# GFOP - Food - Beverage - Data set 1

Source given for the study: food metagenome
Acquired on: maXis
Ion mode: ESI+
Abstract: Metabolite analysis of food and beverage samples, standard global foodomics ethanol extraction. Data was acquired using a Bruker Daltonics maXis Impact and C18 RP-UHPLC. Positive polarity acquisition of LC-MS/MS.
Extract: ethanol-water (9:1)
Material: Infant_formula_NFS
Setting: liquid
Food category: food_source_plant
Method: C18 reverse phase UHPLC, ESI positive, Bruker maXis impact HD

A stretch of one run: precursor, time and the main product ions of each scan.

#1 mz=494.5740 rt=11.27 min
336.808   4 | 494.578   100

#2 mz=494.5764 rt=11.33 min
494.576   100

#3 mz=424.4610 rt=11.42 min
200.205   12 | 228.236   4 | 256.264   4 | 365.115   10 | 424.461   100

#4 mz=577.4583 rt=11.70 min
95.086   4 | 127.116   6 | 155.147   7 | 183.173   4 | 355.292   13 | 377.275   9 | 383.325   20 | 384.330   5
405.306   10 | 411.358   16 | 412.358   4 | 433.340   12 | 577.454   100

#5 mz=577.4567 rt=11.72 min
155.145   5 | 183.177   4 | 327.265   4 | 349.243   3 | 355.291   13 | 356.290   4 | 377.274   5 | 378.268   3
383.322   13 | 384.323   3 | 405.309   5 | 411.356   12 | 412.352   3 | 433.340   7 | 439.387   10 | 461.362   4
575.418   5 | 577.457   100

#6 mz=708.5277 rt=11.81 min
439.211   12 | 495.278   63 | 496.280   23 | 497.284   4 | 551.341   96 | 552.345   37 | 553.350   8 | 607.405   100
608.409   43 | 609.412   10 | 663.469   95 | 664.472   48 | 665.477   12

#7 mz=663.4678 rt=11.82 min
383.147   8 | 439.214   31 | 440.222   9 | 495.276   100 | 496.279   30 | 497.281   5 | 551.340   73 | 552.340   19
553.344   4 | 607.405   37 | 608.406   19 | 609.414   6 | 663.471   18

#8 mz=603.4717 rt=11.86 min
155.148   6 | 299.228   13 | 300.235   6 | 321.209   9 | 409.340   9 | 493.435   9 | 494.442   8 | 515.420   4
601.491   4 | 603.473   100

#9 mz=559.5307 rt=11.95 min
557.444   7 | 559.529   100

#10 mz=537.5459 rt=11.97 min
281.302   14 | 282.284   100 | 283.287   21 | 299.311   24 | 300.313   5 | 537.548   4

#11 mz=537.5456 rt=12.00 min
281.301   13 | 282.245   5 | 282.285   100 | 283.288   20 | 299.311   20 | 300.312   4 | 537.539   5

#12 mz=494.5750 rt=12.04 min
494.574   100

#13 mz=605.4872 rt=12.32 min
95.089   3 | 127.114   5 | 183.177   14 | 355.303   3 | 383.322   24 | 384.325   3 | 405.305   16 | 411.352   7
439.385   7 | 461.371   4 | 605.485   100

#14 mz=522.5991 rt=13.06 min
270.319   4 | 522.599   100
